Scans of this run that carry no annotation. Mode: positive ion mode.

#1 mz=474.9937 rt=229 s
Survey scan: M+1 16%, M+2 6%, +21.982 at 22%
strong (>30%): 342.9454 354.9449 414.9687
medium (5-30%): 150.0849 208.0811 256.9840 264.9778 270.9221 288.9404 312.9326 324.9846 326.9459 330.8965 331.1650 336.9083 360.9487 372.9606 384.9788

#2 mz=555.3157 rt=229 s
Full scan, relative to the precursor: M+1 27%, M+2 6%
strong (>30%): 155.0178 239.2420 313.2832
medium (5-30%): 95.0870 98.9908 109.1057 317.0806 383.2958 393.2621 401.3042
weak (<5%): 57.0719 57.9458 67.0570 71.0791 83.0879 85.1074 97.1038 99.1237

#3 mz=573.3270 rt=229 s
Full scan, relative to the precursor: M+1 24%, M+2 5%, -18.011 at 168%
strong (>30%): 313.2882
medium (5-30%): 155.0143 239.2442 393.2510 401.2986
weak (<5%): 57.0719 60.9657 98.9894 107.0864 127.0422 243.0415 261.0485 314.2889 317.0731 335.0895 402.3127 537.3209 555.3179

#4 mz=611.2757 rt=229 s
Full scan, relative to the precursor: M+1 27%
strong (>30%): 313.2782 611.2717
medium (5-30%): 40.0692 128.9885 147.0666 155.0283 186.0433 221.1052 222.0864 261.0462 261.2392 271.2946 281.0732 317.0806 355.0826 356.0817 373.0366 529.9126

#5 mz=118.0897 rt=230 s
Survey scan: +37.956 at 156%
strong (>30%): 58.0679
medium (5-30%): 59.0789 72.0826 76.9307 78.9106 91.0578 118.0913
weak (<5%): 40.9179 42.0494 43.0292 44.0371 45.0161 46.0488 47.0007 49.0005 49.9336 50.9196 53.0443

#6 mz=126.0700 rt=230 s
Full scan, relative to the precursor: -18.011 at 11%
strong (>30%): 41.0079 58.0689 81.0471 109.0397 113.0051
medium (5-30%): 42.0348 43.9141 47.9711 50.0538 52.0175 54.0046 58.9504 59.0821 67.0410 82.0561 85.0037 95.0267 101.9107

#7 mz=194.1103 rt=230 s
strong (>30%): 43.0209 56.0530 58.0668 59.0476 61.0316 67.9879 84.0425 86.0591 89.9454 98.0688 100.0803 101.0654 107.0283 116.0733 121.0541 122.0581 124.0552 136.0727

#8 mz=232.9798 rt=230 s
strong (>30%): 56.0478 74.0624 127.0296 218.0462
medium (5-30%): 72.9767 73.9500 86.0370 95.0637 100.9976 105.0702 126.0432 128.0740 149.0469 158.1164 169.8098 173.0427 190.1100 220.1305

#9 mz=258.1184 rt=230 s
strong (>30%): 98.9783 126.0700
weak (<5%): 46.0364 54.9849 57.0709 67.0283 71.9538 74.0068 78.9855 81.0433 85.0335 95.0870 99.9749 101.0104 104.0513 109.0426 155.0354 157.0226

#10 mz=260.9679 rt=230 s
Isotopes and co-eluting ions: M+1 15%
strong (>30%): 98.9797 99.9847 126.0684
medium (5-30%): 68.0551 85.0271 86.9991 101.9731 102.9704 116.9882 141.0419 156.9469 157.0473 158.0545 158.9321 163.0727 186.0338 214.1519 227.0885

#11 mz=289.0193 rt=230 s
strong (>30%): 60.0823 100.0437 156.0714 198.9853 216.9622
medium (5-30%): 69.0675 85.0141 98.9797 100.9892 113.0499 126.0779 138.0602 146.9252 150.9626 154.0710 156.9364 174.9428 176.1662

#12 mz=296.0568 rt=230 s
strong (>30%): 46.0651 115.9628 149.0297
medium (5-30%): 87.0449 89.0653 97.0291 100.0367 124.0176 142.9745 158.0634 164.9769 180.0523 183.0042 184.9505 187.0781 187.9383 250.9975 268.0891

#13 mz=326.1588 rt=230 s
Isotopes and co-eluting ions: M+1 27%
strong (>30%): 194.1090
weak (<5%): 58.0679 59.0519 60.0551 70.0673 78.0068 95.0870 98.9769 124.0567 140.1487 149.0469 150.9730 183.1012 196.9447 199.9937 209.9444 213.1310 256.9685

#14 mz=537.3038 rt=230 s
strong (>30%): 147.0769 214.9568 254.9606 281.0687 282.0544 416.0576 504.1333
medium (5-30%): 47.9555 59.0508 95.0884 113.0171 221.0907 226.9678 232.9670 286.9994 308.9776 313.2959 326.9691

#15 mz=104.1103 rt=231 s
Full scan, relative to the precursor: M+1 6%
strong (>30%): 58.0668 60.0834
medium (5-30%): 43.0191 44.0511 45.0586 57.8934 59.0767
weak (<5%): 42.0421 46.0517 47.9857 53.8941 57.0571 59.9038 60.8856 63.0495 65.9534 68.9309 90.9921

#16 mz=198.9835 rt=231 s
strong (>30%): 98.9783 126.9726
medium (5-30%): 43.0209 45.0359 54.9860 56.9669 57.9341 60.0812 61.0294 69.0371 85.9444 96.9987 100.0817 112.9259 116.9790 144.9541 157.9803 181.1421

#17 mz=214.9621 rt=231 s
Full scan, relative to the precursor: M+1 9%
strong (>30%): 98.9783 154.9375
medium (5-30%): 56.9658 57.9351 60.9591 74.0975 85.0141 99.9819 104.9895 111.0062 112.9319 114.9496 123.8721 125.0904 126.9980 128.0343 142.9594 172.9429

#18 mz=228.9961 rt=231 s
strong (>30%): 70.0685 86.0982 116.0749 138.9600 146.9184 183.0974
medium (5-30%): 56.9690 57.9908 69.0722 80.0583 82.0688 84.0837 94.9692 98.0604 98.9825 100.9948 102.9276 128.9918

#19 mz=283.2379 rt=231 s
strong (>30%): 122.0705 136.0661 150.0540
medium (5-30%): 43.0440 55.0350 72.0779 79.8710 81.0724 95.0870 98.9811 100.0775 111.0047 121.0989 123.0804 138.9600 139.0959 144.0537 265.1724

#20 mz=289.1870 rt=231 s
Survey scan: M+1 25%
strong (>30%): 53.8931 60.0812 79.0579 81.0408 89.9841 98.9811 100.0395 100.9920 112.0599 114.9270 121.8579 128.9742 136.0645 138.0569 139.9807 154.9357 156.0678 198.9853

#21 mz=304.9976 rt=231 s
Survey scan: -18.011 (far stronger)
strong (>30%): 46.0641 50.9376 59.0616 75.0660 110.0753 144.0689 146.9201 150.9523 154.9410 179.0561 182.0739 184.9581 189.1270 198.9675 202.0260 202.9659 206.9840 232.9348

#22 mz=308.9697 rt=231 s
strong (>30%): 42.0348 59.0605 170.0718 179.0448 182.9985 189.0207 191.0219 194.9362
medium (5-30%): 47.0691 85.0478 98.9783 154.9375 156.9047 166.9449 178.0965 184.0952 188.0789 189.9667

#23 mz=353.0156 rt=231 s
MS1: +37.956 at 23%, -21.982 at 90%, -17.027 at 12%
strong (>30%): 198.9814
medium (5-30%): 47.9166 59.0562 70.8909 86.0878 98.9755 112.0376 118.9450 135.0059 162.1426 182.9909 188.9453 216.9891 218.9603 220.9695 256.9775 271.0032 292.9896

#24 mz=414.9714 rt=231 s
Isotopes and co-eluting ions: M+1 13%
strong (>30%): 256.9707 325.0000
medium (5-30%): 90.0028 135.0124 147.0854 198.9853 215.9284 216.9953 220.9591 247.0102 262.9709 266.9513 270.9246 274.9738 276.1450 280.0776 282.9236 354.9399

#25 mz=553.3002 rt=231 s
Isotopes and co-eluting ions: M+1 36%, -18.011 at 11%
strong (>30%): 155.0127 219.2244 237.2357 311.2619 317.0708
medium (5-30%): 40.9989 69.0733 70.8802 97.1081 98.9825 120.0896 121.1036 123.1100 189.1811 256.9775 313.1989 381.2957 535.2774

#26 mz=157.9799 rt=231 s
strong (>30%): 70.0638 72.0814 98.9796
medium (5-30%): 44.0530 47.9740 53.9044 54.9891 57.0422 57.9383 58.9062 66.9432 68.0516 71.0755 84.0837 86.0969 95.0911 98.1063 112.1120

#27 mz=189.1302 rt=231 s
strong (>30%): 98.9768
medium (5-30%): 41.0367 44.0520 54.9860 56.9668 57.0730 67.0548 69.0721 71.9562 72.0850 73.0655 75.0526 84.0837 86.0982 87.0541 98.0506 106.9672 155.0651

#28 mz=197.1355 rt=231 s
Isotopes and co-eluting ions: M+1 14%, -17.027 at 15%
strong (>30%): 151.1301
medium (5-30%): 70.0685 82.0662 96.9973 152.0627 197.1379
weak (<5%): 56.9626 59.9135 69.0009 70.9595 72.9215 80.0494 83.0725 84.0180 87.0134 95.0637 98.9754 102.0100

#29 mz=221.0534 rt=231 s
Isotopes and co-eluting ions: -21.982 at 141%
strong (>30%): 59.0508 72.0492 102.9746 109.9942 114.9797 118.0714 125.0055 130.0313 131.0702 137.0695 146.0560 148.0739 151.1318 152.9670 158.0880 171.0977 174.1017 186.0779

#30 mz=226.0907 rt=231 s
strong (>30%): 83.9973 102.0100 102.9717 107.0501 110.0767 125.0259
medium (5-30%): 43.0200 45.0369 65.0956 70.0720 71.9395 81.0408 83.0584 95.0637 101.0117 112.0078 208.1461 213.0038

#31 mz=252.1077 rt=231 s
strong (>30%): 100.9934 128.9869
medium (5-30%): 56.9637 110.0738 155.1264
weak (<5%): 43.0200 46.9140 72.0850 81.0471 84.0502 93.0222 95.0651 97.9908 98.9754 102.9660 110.9839 147.0001 178.1058

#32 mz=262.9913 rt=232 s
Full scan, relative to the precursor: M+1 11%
strong (>30%): 98.9782 104.9924 112.0643 199.1062 232.0882 245.1736
medium (5-30%): 45.0718 64.0049 70.0697 101.0061 102.0795 115.0264 116.0688 120.0834 134.0686 136.0628 143.0383 154.9409

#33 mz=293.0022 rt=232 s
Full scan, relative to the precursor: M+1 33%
strong (>30%): 135.0075
medium (5-30%): 51.0500 59.0562 98.9782 101.0598 108.8504 114.0127 118.9419 132.9627 155.1054 157.0508 160.9547 191.0315 192.0156 201.0483 208.0934 252.0472 263.0938

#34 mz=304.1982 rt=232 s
strong (>30%): 74.0612 86.0995
medium (5-30%): 44.0530 69.0698 85.0270 90.0561 98.9810 104.9981 111.1187 113.0693 125.1092 131.0059 135.0042 142.1405 145.1081 152.1130 187.1491 191.1073

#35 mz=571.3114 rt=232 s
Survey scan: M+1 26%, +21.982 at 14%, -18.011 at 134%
strong (>30%): 311.2791 317.0807 450.9856
medium (5-30%): 86.1034 187.1510 208.2495 291.7807 299.7540 335.0794 373.9139 417.0671 420.9795 449.0060 491.4407 494.8893 511.0196 529.9031 535.0626

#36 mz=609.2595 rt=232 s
strong (>30%): 53.9921 101.8979 186.0740 197.9300 222.0110 287.2874 311.2816 352.2865 399.0412 424.9102 429.1910 459.0255 488.9142 493.0059 493.2306 499.5806 524.6365 564.0722

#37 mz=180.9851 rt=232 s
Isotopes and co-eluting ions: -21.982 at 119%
strong (>30%): 98.9782
weak (<5%): 54.9870 71.9550

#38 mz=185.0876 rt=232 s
strong (>30%): 98.9768 102.9703
medium (5-30%): 54.9891 58.9795 84.0025 102.0128 112.0063
weak (<5%): 40.0088 44.0492 50.8955 56.9679 71.9586 75.9489 82.9983 111.0076 112.9244 116.9896 185.0880

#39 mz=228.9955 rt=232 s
strong (>30%): 70.0685 86.0969 98.9768 116.0733 138.9550 146.9235 183.0992
medium (5-30%): 53.9705 56.9658 69.0768 74.9382 92.9490 100.9807 102.9789 104.0068 104.9074 112.9289 119.8925

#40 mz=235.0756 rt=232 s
strong (>30%): 43.0200 55.8911 82.0293 82.9970 84.0424 87.0213 101.0103 105.0644 110.0767 111.0046 116.0703 127.0248 129.0188 131.0895 135.0614 136.0677 151.1318 175.0394

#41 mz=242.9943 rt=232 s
strong (>30%): 98.9754 100.9750 102.9703 140.9250 163.0798
medium (5-30%): 43.9150 45.0633 47.9759 54.9964 71.9550 82.9995 99.9748 107.0224 111.0565 129.0779 163.8074 170.0827 197.0689

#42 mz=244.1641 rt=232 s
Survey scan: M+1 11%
strong (>30%): 85.0309 112.0539
medium (5-30%): 83.0508
weak (<5%): 55.0558 57.0347 60.0823 95.0253 101.0089 144.1076 185.0900

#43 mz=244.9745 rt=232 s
strong (>30%): 85.0309 86.0317
medium (5-30%): 83.0508 96.0294 98.9810 101.0089 102.0455 102.9703 108.0499 112.0524 112.9214 113.0559 114.0443 142.0367 154.9374 172.9465 199.1935
weak (<5%): 57.0347

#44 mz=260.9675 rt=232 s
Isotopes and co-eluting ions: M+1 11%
strong (>30%): 98.9782 102.9689
medium (5-30%): 47.9672 54.9891 82.9816 85.0335 95.0843 99.9861 101.9731 112.9319 113.0574 115.9235 116.9091 125.0134 128.9694 130.0649 146.9865 182.0624

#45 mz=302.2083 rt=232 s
strong (>30%): 59.0648 81.0737 98.9754 99.0859 102.9703 112.0524 159.0171 172.9521 184.9485 211.9836 260.9645
medium (5-30%): 60.0496 70.0720 153.0765 154.9112 156.9680 170.9140 174.0999

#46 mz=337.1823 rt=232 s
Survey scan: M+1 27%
strong (>30%): 122.0752 198.1021
medium (5-30%): 59.0616 74.9321 81.0458 182.0890 216.1101
weak (<5%): 41.0493 47.9350 61.0524 62.9836 70.0650 104.1316 135.0075 154.0849 168.9665 183.0023 184.9676

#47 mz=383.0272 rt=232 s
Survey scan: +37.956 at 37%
strong (>30%): 122.0721 198.1001 220.9611 228.9984 250.9796 292.9846 301.0230 323.0065
medium (5-30%): 97.0997 98.8650 112.0316 114.9767 154.0989 195.0146 201.9940 210.9474 216.1328 240.9712

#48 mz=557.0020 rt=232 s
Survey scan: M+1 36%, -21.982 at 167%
strong (>30%): 436.9559
medium (5-30%): 46.0622 84.0940 115.0520 127.0153 129.9079 157.8408 250.9773 259.9666 292.9822 326.7580 338.9778 360.1029 454.9637 471.9358 496.9862 527.2020 535.3195

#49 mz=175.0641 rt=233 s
strong (>30%): 70.0697
medium (5-30%): 43.0550 60.0474 70.9725 72.0862 75.9452 77.0083 77.9199 79.9061 80.9737 81.9377 83.0495 84.9972 106.9686 111.1527 130.0665 132.0438 155.0616

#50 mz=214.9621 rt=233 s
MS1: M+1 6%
strong (>30%): 98.9782 154.9356
medium (5-30%): 49.9356 54.9933 56.9668 60.9569 70.0708 72.9347 83.0008 83.9973 91.9639 104.9880 112.9244 114.9540 116.9881 127.0280 128.0294 172.9483

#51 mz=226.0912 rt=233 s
strong (>30%): 110.0737
medium (5-30%): 57.0708 79.0579 84.0038 86.9780 93.0493 95.0596 98.9810 102.0142 102.9689 112.0063 112.9214 120.0587 125.0306 156.0800 180.0862 208.1481
weak (<5%): 71.0518

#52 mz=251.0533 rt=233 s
strong (>30%): 98.9796 223.9774
medium (5-30%): 59.0486 102.9675 112.9931 125.0275 128.9933 131.0075 143.0013 191.0276 196.9722
weak (<5%): 46.9853 56.0488 56.9721 61.0129 67.9241 68.9717 70.0661

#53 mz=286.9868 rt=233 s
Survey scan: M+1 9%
strong (>30%): 98.9768 154.9374 196.9485 198.9654 214.9588
medium (5-30%): 56.9700 112.9259 120.0788 172.9502 205.0414
weak (<5%): 59.0648 67.9820 100.0802 116.9774 130.9480 140.9217 147.0087 156.9486

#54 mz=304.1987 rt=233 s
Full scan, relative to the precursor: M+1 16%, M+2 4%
strong (>30%): 86.0995
medium (5-30%): 69.0721 74.0636 90.0587 96.9806 98.9796 142.1288 169.1419 173.0981 187.1510 191.1072 198.9634 256.9683 298.3589
weak (<5%): 44.0371 58.0625 59.0605 60.0540

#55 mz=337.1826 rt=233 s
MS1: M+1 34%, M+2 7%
strong (>30%): 198.1001 216.1101
medium (5-30%): 59.0627 86.0982 122.0720 279.1023
weak (<5%): 41.9983 48.0207 81.0471 120.0849 135.0091 154.0936 156.9644 166.0852 167.0792 174.9855 182.0965 183.0042

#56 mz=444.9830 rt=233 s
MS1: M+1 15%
strong (>30%): 214.9711 236.9413 312.9326 330.9324 384.9485
medium (5-30%): 59.0605 184.0093 198.9634 224.1499 226.9592 230.0843 232.9583 240.9450 286.9778 308.9626 313.9353 341.0197 379.4426

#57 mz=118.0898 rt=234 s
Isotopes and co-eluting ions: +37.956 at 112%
strong (>30%): 58.0668
medium (5-30%): 57.0623 59.0745 87.8953 90.0494 91.0577
weak (<5%): 40.9971 42.0475 42.9444 44.0483 48.9199 52.0226 54.0417 55.0558 76.9331 84.0875 101.0626 115.9673

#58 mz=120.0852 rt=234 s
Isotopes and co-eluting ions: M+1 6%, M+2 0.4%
strong (>30%): 77.0404 91.0564 103.0573
medium (5-30%): 51.0229 53.0391 65.0401 102.0483 120.0834
weak (<5%): 42.0329 58.0657 79.0554 81.0357 93.0737 105.0456 118.0698

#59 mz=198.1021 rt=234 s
strong (>30%): 98.9782
medium (5-30%): 103.0573
weak (<5%): 50.0170 53.0422 54.9870 56.9668 71.9526 77.0416 91.0604 120.0818 198.1040

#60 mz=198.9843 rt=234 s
strong (>30%): 98.9768
medium (5-30%): 43.0181 54.9849 56.9658 57.9362 69.0359 71.9550 73.0295 85.9444 96.9972 97.9977 99.9818 112.9274 116.9577 126.9678 144.9710
weak (<5%): 40.0345 41.0385

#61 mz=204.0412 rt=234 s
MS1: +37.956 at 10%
strong (>30%): 67.9820 102.9703 190.0247
medium (5-30%): 40.9710 56.9647 58.9795 65.9671 71.9514 72.9623 79.9840 82.0000 84.0450 96.0459 109.0308 144.9778 158.0297 160.0537 186.0280

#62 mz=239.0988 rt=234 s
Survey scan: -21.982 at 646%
strong (>30%): 98.9782
weak (<5%): 46.0297 59.0627 60.0485 67.9844 74.0624 83.9703 86.8981 88.0838 92.0178 97.0000 112.9229 116.9927 126.0510 144.9761 146.0611 157.0190 159.0295

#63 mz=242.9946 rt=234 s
strong (>30%): 98.9754 100.9835 141.0452
medium (5-30%): 60.0245 67.9809 75.9440 86.9898 96.0611 99.9889 100.1154 102.9689 111.9498 142.0484 142.8686 153.8669 156.0256 180.1107 189.2216

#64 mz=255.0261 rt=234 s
strong (>30%): 43.0283 55.0068 56.9690 68.0551 82.0166 85.0128 86.9636 88.0680 93.0493 94.0620 94.9993 98.9754 100.9722 103.0074 121.0896 123.0569 154.9426 185.8823

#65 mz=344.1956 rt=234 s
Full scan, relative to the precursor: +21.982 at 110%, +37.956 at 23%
strong (>30%): 55.0548 70.0661 72.0814 98.9852 116.0778 172.9447 198.9812 204.0364 242.9868 271.1304 327.0959
medium (5-30%): 56.9647 57.0708 89.0626 116.9395 120.0772 133.0859 136.9626

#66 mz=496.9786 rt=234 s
strong (>30%): 72.0802 86.0969 95.8683 155.0126 173.0204 184.0780 203.1681 209.9199 215.1030 230.9869 256.9728 272.9523 304.0345 312.2742 315.0045 377.0647 425.0840 452.0934

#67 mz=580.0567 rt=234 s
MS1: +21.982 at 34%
strong (>30%): 61.0744 78.9929 113.0245 177.1692 178.1039 240.9471 301.1644 315.0070 355.1516 362.0309 371.0605 387.7662 403.9918 407.0766 448.0089 497.1178 506.8251 520.0338

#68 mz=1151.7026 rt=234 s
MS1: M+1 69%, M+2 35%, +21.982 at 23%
strong (>30%): 1151.7020
medium (5-30%): 41.0277 160.0430 260.7512 268.9687 271.9455 272.9871 337.3831 342.0560 368.7009 392.9836 394.0262 395.1513 413.4929 482.9413 580.1362 801.9928 1091.3472

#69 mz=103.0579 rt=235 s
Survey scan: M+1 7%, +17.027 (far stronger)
strong (>30%): 51.0249 77.0416
medium (5-30%): 53.0412 103.0559
weak (<5%): 50.0190

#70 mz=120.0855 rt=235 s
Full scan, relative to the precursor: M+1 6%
strong (>30%): 77.0404 91.0564 103.0573
medium (5-30%): 51.0249 53.0391 120.0834
weak (<5%): 42.0348 65.0401 80.0532 93.0710 102.0483 105.0485 118.0698

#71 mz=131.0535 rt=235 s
strong (>30%): 53.0401 77.0404 91.0564 103.0559
medium (5-30%): 51.0249 105.0514 120.0818
weak (<5%): 50.0170 65.0412 80.0494 81.0319 93.0723 95.0500 102.0483 104.0527 118.0714 119.0737 129.0508

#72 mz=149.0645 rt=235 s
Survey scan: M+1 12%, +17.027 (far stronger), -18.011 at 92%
strong (>30%): 77.0416 79.0579 103.0588
medium (5-30%): 51.0229 53.0391 65.0389 91.0604 93.0696 102.0483 105.0471 107.0530 121.0401
weak (<5%): 43.0218 56.0583 64.0375 67.0306 81.0256 104.0513

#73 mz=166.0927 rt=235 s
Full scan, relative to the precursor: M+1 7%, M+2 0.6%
strong (>30%): 103.0573 120.0895
medium (5-30%): 77.0404 79.0567 91.0577 93.0723
weak (<5%): 107.0515

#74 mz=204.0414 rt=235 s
strong (>30%): 67.9809 118.0683
medium (5-30%): 56.9679 65.9671 81.9975 84.0476 91.0564 102.9717 115.0596 117.0611 142.0701 143.0753 144.0806 146.0645 158.0333 170.0607 186.0338 190.0208

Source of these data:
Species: Homo sapiens
Mass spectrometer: ABI Sciex 6600 TripleTOF
Sample: genotype: YEATS8 knockdown; strain: MCF-7; material: breast cancer cells; chromatography: Reversed phase; ACQUITY UPLC BEH Amide (100 x 2.1mm,1.7um); sample source: MCF-7 cell
Data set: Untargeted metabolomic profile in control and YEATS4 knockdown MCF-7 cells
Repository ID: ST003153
